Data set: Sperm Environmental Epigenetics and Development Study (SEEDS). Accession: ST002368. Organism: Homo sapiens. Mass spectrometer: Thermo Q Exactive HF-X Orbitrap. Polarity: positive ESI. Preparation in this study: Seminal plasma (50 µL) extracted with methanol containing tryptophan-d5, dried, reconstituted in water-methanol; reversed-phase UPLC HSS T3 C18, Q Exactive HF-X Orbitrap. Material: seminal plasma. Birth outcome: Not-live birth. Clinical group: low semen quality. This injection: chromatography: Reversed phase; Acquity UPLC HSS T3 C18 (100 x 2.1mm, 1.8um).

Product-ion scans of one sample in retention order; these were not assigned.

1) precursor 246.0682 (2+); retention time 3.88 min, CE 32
183.9122:999;
219.0516:855;
228.0567:783;
265.0425:642;
191.0734:443;
217.9534:425;
199.9423:307;
201.9221:261;
213.9584:249;
158.1180:215;
185.9278:204;
231.9692:195;
228.5587:191;
133.0255:185

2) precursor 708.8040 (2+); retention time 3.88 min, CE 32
260.1241:999;
230.1141:490;
185.0920:363;
157.0986:264;
119.0822:204;
347.1580:193;
344.1582:188;
1157.4663:165;
203.1041:164;
428.1778:122;
163.0713:110;
261.1239:109;
195.0775:102;
656.2968:100

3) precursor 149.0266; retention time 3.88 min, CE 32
149.0240:999;
111.0097:289;
121.0273:214;
84.9600:181;
131.0157:94;
106.9915:91;
96.9948:68;
105.9346:68;
111.0239:58;
121.0088:49;
93.0124:48;
137.0262:46;
125.0030:44;
93.0003:38

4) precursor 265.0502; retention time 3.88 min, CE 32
176.9892:999;
194.9998:828;
247.0311:738;
158.9781:581;
213.0091:170;
232.0083:113;
191.0048:82;
209.0163:71;
222.9923:61;
145.0176:46;
213.9968:42;
204.9845:35;
247.0817:34;
250.0186:30

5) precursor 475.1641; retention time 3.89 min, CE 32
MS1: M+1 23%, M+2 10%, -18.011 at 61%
249.0763:999;
110.0711:237;
160.8601:112;
85.9568:109;
177.0051:107;
169.0645:104

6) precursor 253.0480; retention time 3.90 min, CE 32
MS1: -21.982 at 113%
253.0485:999;
164.9944:145;
229.0130:107;
247.0219:81;
199.0025:78;
208.9796:43;
165.1010:39;
176.9816:29;
84.9595:27;
238.9695:25;
81.0459:23;
220.9801:21;
83.0852:20;
209.8295:20

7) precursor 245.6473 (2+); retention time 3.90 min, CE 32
129.1023:999;
74.0601:713;
84.0444:503;
240.1342:430;
84.0808:309;
56.0498:308;
86.0964:210;
371.2286:170;
389.2397:120;
260.1968:120;
222.1239:101;
258.1451:80;
236.6416:68;
147.1128:59

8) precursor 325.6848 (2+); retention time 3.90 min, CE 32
70.0652:999;
110.0715:522;
187.1076:360;
60.0447:291;
402.2232:248;
445.7386:232;
325.6842:213;
280.0076:115;
367.2119:115;
389.1963:115;
395.2062:113;
102.0549:100;
86.0962:94;
147.0766:91

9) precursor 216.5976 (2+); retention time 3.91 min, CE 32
202.9633:999;
186.9680:529;
203.0149:522;
174.9329:250;
99.0803:183;
185.0063:176;
160.9161:157;
144.9970:142;
157.0269:88;
84.9600:76;
198.9836:75;
84.0441:74;
175.9030:72;
188.9203:70

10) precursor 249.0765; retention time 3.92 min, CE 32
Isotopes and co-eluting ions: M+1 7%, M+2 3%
249.0765:999;
231.0665:41;
203.1295:9;
134.1062:5

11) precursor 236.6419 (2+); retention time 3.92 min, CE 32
129.1023:999;
84.0444:745;
56.0498:452;
240.1342:399;
84.0808:321;
86.0966:201;
371.2285:123;
223.0627:97;
260.1980:94;
222.1226:92;
258.1439:74;
74.0602:71;
185.0924:62;
207.0676:62

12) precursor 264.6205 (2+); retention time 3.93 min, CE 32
242.6075:999;
243.1091:220;
86.0965:197;
234.0947:138;
176.9887:138;
226.0031:130;
84.0808:128;
247.0312:126;
195.0002:112;
233.6016:100;
214.0975:81;
158.9784:74;
251.6156:73;
283.0541:70

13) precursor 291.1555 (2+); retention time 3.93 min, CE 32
176.0658:999;
251.1495:388;
187.1077:373;
110.0715:353;
117.0656:218;
70.0653:202;
99.0549:196;
291.1582:166;
145.0613:142;
86.0964:142;
218.8672:136;
60.0444:128;
166.0601:108;
69.0445:96

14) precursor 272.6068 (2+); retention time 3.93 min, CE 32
250.5935:999;
86.0964:949;
312.0647:530;
258.9008:419;
84.0808:395;
241.5878:390;
132.1021:296;
351.0753:266;
294.0532:217;
369.0902:201;
202.9121:194;
251.0975:189;
218.5853:187;
284.0707:171

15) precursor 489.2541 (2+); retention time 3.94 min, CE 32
129.1024:999;
260.1967:458;
489.2549:397;
84.0809:275;
203.1029:157;
240.1331:110;
432.7083:88;
243.1708:83;
231.0976:82;
359.1952:67;
147.1132:66;
140.0706:56;
377.1967:42;
472.2736:38

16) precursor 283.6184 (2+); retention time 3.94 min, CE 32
301.0607:999;
170.0432:445;
267.6045:432;
245.5904:359;
286.0090:337;
213.5855:331;
222.5886:331;
244.6036:311;
268.9804:306;
266.1313:271;
302.0618:243;
267.0039:239;
265.0408:228;
152.0314:201

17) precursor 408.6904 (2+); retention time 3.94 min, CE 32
129.1024:999;
84.0814:503;
408.6907:373;
271.0931:355;
328.1122:321;
70.0652:320;
243.0983:303;
84.0444:303;
240.1366:271;
72.0808:251;
128.0709:222;
110.0720:200;
373.1745:196;
102.0555:194

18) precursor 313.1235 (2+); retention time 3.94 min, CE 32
299.0619:999;
290.1212:493;
110.0715:441;
156.0484:252;
209.1035:202;
70.0651:186;
147.0759:185;
281.0522:182;
146.0271:178;
100.0221:154;
226.6155:144;
355.1698:143;
130.0502:138;
290.6210:132

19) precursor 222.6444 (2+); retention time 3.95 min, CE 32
225.0430:999;
207.0323:135;
227.0216:92;
209.0114:44

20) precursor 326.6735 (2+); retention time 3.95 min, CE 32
74.0602:999;
317.6692:710;
84.0445:663;
210.1122:462;
203.1020:348;
308.6622:346;
86.0964:317;
56.0497:270;
84.0811:257;
318.1681:202;
255.1341:193;
231.0956:184;
281.0137:176;
404.2415:169

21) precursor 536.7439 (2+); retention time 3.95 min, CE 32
536.7442:999;
110.0715:651;
421.7163:219;
527.7395:125;
253.0924:114;
705.3655:113;
590.3418:97;
462.2417:86;
528.2401:85;
422.2168:82;
472.6952:79;
357.6684:77;
84.0811:76;
577.2738:72

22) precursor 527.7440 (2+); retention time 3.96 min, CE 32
527.7438:999;
471.2008:868;
110.0714:670;
86.0965:406;
471.7014:310;
844.3427:191;
243.1102:188;
101.0710:114;
484.2159:108;
518.7449:107;
157.0974:102;
225.0990:101;
216.0982:100;
211.1457:92

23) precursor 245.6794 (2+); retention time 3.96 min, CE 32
129.1025:999;
74.0602:624;
240.1327:449;
84.0447:430;
56.0499:290;
371.2284:248;
84.0810:236;
86.0962:194;
389.2406:161;
260.1985:145;
258.1452:141;
222.1235:105;
324.7482:86;
349.0124:81

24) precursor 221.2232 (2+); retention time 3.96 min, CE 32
112.1121:999;
129.1393:595;
84.0805:490;
85.0761:321;
193.0386:303;
313.3082:263;
175.0293:209;
84.9603:206;
161.0125:177;
161.9622:164;
104.1070:159;
90.9774:145;
193.0020:136;
58.0658:133

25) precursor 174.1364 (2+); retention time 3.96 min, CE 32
160.0141:999;
161.0107:204;
159.0143:115;
131.9825:62;
157.9980:56;
145.9685:54;
145.9950:50;
84.9594:45;
98.9592:44;
116.9670:42;
100.9920:41;
117.9660:40;
177.9560:40;
142.0036:38

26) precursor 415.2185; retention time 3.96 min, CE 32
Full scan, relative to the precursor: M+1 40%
155.0820:999;
415.2130:772;
266.1123:692;
84.0811:648;
302.1331:486;
110.0717:346;
86.0963:321;
125.1331:316;
233.2608:250

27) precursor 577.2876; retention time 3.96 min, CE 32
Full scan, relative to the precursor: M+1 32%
84.0807:999;
110.0718:969;
70.0652:885;
129.1026:646;
86.0958:563;
136.0757:460;
187.1487:434;
84.0453:431;
87.0556:351

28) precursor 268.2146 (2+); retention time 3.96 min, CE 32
86.0964:999;
189.1057:718;
156.0270:508;
110.0717:485;
203.1025:359;
232.0974:352;
268.2136:336;
405.2007:336;
259.7028:241;
132.1017:213;
186.0909:183;
112.1120:166;
204.1021:153;
250.6967:134

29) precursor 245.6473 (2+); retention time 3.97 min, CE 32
129.1026:999;
74.0600:769;
84.0444:545;
240.1338:523;
56.0497:288;
84.0807:278;
371.2257:247;
86.0962:208;
260.1963:151;
389.2369:143;
236.6464:125;
222.1268:113;
258.1441:111;
206.1121:96

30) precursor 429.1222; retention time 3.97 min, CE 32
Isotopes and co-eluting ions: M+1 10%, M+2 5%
429.1218:999;
411.1118:51;
393.1011:19;
235.0607:11;
217.0502:8

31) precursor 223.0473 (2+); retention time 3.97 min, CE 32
225.0430:999;
207.0325:168;
205.0367:145;
214.0417:92;
227.0220:90;
143.9819:58;
134.9766:57;
159.0472:52;
196.0318:52;
209.0119:51;
184.0127:45;
251.0269:35;
205.5378:34;
233.0151:31

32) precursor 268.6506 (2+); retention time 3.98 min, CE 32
268.6516:999;
86.0965:870;
156.0270:822;
259.7012:539;
189.1063:514;
232.0965:490;
110.0717:471;
112.1127:391;
186.0915:342;
122.0975:300;
204.1028:264;
203.1038:261;
405.1970:231;
84.0810:228

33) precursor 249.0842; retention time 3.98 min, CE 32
231.0672:999;
234.9516:304;
130.9798:170

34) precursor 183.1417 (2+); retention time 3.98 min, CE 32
150.9671:999;
132.9589:746;
104.9633:616;
166.0528:506;
69.0340:372;
105.9352:355;
174.9729:348;
112.1130:293;
98.0965:288;
72.9377:285;
84.0812:270;
129.1399:257;
106.9347:243;
88.9688:234

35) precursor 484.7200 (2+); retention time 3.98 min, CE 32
136.0756:999;
70.0652:983;
403.1883:792;
484.7261:470;
708.3031:361;
805.3654:278;
84.0803:256;
403.6944:205;
110.0713:183;
448.0217:176;
480.2216:176;
578.1348:140;
445.6733:140;
233.1271:132

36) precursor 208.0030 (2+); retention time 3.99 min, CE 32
131.0493:999;
149.0604:482;
103.0541:238;
60.0809:235;
72.9369:228;
157.9655:227;
107.0492:215;
55.9345:210;
162.0915:193;
104.9632:179;
90.9476:178;
131.9507:160;
102.9472:152;
71.9295:150

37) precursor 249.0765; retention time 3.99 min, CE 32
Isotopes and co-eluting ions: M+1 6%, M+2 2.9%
249.0764:999;
231.0648:50;
130.9791:34;
221.0069:30;
234.9523:26;
148.9890:14;
174.8988:11;
120.0807:10;
226.0963:7;
131.9642:6;
54.9366:6

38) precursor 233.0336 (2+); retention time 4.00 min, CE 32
205.0390:999;
85.0285:596;
223.0490:538;
115.0068:321;
233.0345:272;
133.0174:251;
187.0281:232;
86.0319:212;
174.0846:148;
173.0802:133;
110.9752:116;
128.9853:98;
159.0321:97;
143.0705:71

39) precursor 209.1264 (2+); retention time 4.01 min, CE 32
176.9844:999;
154.6082:840;
84.0443:660;
70.0653:636;
177.6104:624;
181.0974:586;
209.1295:575;
240.1455:536;
227.0215:490;
69.0701:402;
229.0006:374;
266.1609:366;
158.9735:343;
288.2013:333

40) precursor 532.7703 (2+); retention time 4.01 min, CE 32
532.7703:999;
187.1443:363;
461.5481:215;
691.8248:168;
476.2289:143;
461.8813:110;
110.0711:98;
101.0711:90;
692.3171:71;
147.0762:70;
86.0962:62;
84.0442:62;
476.7317:61;
129.1022:58

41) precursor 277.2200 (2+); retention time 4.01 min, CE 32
268.2142:999;
112.1121:879;
259.7036:712;
268.7116:538;
250.6946:527;
81.0700:493;
84.0809:464;
259.2095:418;
58.0652:403;
124.9912:332;
218.8693:320;
143.0025:289;
129.1404:268;
99.0807:259

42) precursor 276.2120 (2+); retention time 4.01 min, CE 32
276.2123:999;
84.0808:846;
112.1126:835;
81.0701:789;
230.1381:648;
218.8688:647;
143.0017:466;
267.6993:465;
124.9896:458;
99.0809:442;
84.9604:429;
85.0285:400;
98.0972:384;
144.1034:378

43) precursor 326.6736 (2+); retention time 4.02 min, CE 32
74.0602:999;
317.6688:967;
84.0444:564;
203.1031:437;
308.6646:434;
241.1546:292;
84.0809:261;
338.2072:256;
86.0962:245;
318.1707:236;
467.2438:221;
56.0499:220;
231.0980:219;
140.0707:185

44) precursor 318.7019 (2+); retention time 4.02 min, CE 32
205.0821:999;
86.0965:530;
159.0764:206;
229.1190:170;
90.0551:87;
206.0849:68;
187.0718:40

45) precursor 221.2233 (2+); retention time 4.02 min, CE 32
112.1121:999;
129.1385:572;
84.0807:373;
85.0759:316;
90.9765:217;
161.0117:197;
58.0653:167;
84.9596:157;
161.9595:143;
313.3086:134;
127.1236:99;
193.0016:96;
190.9716:95;
193.1613:90

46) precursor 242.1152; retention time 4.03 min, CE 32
198.1254:999;
242.1147:854;
183.9123:672;
227.9380:218;
201.9229:211;
196.9200:68;
229.9179:66;
203.9376:48;
219.9328:48;
55.9344:47;
213.9229:45;
185.9265:34;
228.0233:31

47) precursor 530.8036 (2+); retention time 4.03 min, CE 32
129.1023:999;
530.8040:569;
84.0808:305;
186.1239:179;
490.2621:122;
589.3318:115;
203.1027:113;
147.0765:103;
472.2756:101;
415.7585:101;
234.1082:93;
419.2242:76;
702.4138:68;
130.0501:64

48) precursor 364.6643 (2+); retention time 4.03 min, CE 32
129.1387:999;
112.1120:676;
84.0812:616;
329.2561:513;
227.2237:411;
129.1028:404;
130.0503:302;
84.0445:275;
347.2643:261;
110.0716:260;
239.2204:205;
86.0965:205;
127.1238:174;
368.1245:145

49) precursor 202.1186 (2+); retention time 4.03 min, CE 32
156.1035:999;
189.0009:988;
160.0147:651;
112.1123:601;
183.9143:336;
170.9907:335;
192.1003:313;
378.7941:236;
185.0040:232;
74.3192:230;
355.6708:225;
65.3741:209;
55.7331:205

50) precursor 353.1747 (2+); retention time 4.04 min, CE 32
86.0965:999;
129.1024:569;
88.0394:520;
132.1021:355;
84.0809:274;
175.0715:234;
574.2475:131;
130.0501:112;
205.0970:82;
459.2196:79;
203.0662:76;
84.0444:76;
287.6268:75;
503.2830:72

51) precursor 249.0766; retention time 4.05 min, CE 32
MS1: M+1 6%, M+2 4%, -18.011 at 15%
249.0764:999;
234.9515:75;
231.0677:51;
174.9004:29;
84.9594:23;
192.9107:20;
84.0807:14;
208.9604:13;
234.9993:11;
204.9815:10;
216.9389:10;
63.9389:8

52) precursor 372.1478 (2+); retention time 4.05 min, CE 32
372.1473:999;
86.0965:739;
357.5031:313;
314.6345:225;
129.1024:169;
315.6039:155;
84.0809:135;
357.8421:129;
84.0445:126;
630.2006:109;
363.1427:106;
72.0808:96;
299.6275:87;
357.1511:76

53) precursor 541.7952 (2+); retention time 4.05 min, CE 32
541.7949:999;
129.1026:413;
201.1237:408;
110.0716:384;
75.0442:294;
825.4376:259;
126.0553:255;
825.9380:252;
186.0760:214;
138.0548:202;
144.0655:198;
84.0809:171;
204.0869:168;
550.6339:150

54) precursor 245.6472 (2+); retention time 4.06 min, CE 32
129.1027:999;
183.9122:786;
74.0602:500;
84.0446:483;
240.1344:423;
217.9534:378;
84.0808:304;
213.9626:244;
199.9436:215;
231.9716:211;
56.0498:197;
419.2257:165;
201.9215:164;
371.2291:152

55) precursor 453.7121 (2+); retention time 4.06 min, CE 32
147.0763:999;
130.0499:627;
84.0444:324;
129.0656:183;
129.1023:149;
84.0807:126;
110.0716:121;
101.0710:120;
112.1129:97;
302.8088:92;
218.1159:90

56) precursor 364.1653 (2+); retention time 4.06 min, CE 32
364.1677:999;
129.1022:716;
84.0808:274;
86.0966:185;
306.6528:150;
705.3370:112;
205.0969:93;
132.1020:78;
313.1511:77;
459.2190:74;
574.2484:64;
331.1618:61;
441.2094:58;
307.6195:56

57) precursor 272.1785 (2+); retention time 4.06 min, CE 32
74.0601:999;
129.1024:747;
84.0445:618;
72.0806:508;
86.0962:460;
258.8999:407;
84.0805:361;
313.2594:332;
240.1357:265;
56.0499:261;
203.1040:257;
272.1793:249;
202.9119:238;
257.9050:230

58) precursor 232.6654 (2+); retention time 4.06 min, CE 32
85.0285:999;
173.0811:325;
143.0705:241;
60.0812:101;
120.0811:83;
183.9116:66;
129.1389:60;
112.1119:45;
86.0319:39;
144.1027:33

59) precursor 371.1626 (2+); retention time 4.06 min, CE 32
143.1185:999;
86.0963:922;
84.0807:877;
129.1024:540;
473.2405:529;
129.1388:506;
110.0708:491;
130.0666:479;
112.1124:328;
242.1895:321;
311.7900:308;
365.1444:297;
244.6049:273;
322.1794:265

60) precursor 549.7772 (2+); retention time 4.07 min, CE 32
549.7762:999;
187.1446:830;
110.0716:336;
471.5486:329;
471.8854:308;
84.0804:240;
101.0706:185;
201.1256:175;
707.3121:160;
84.0437:129;
112.1119:122;
129.1021:121;
541.2554:117;
86.0963:108
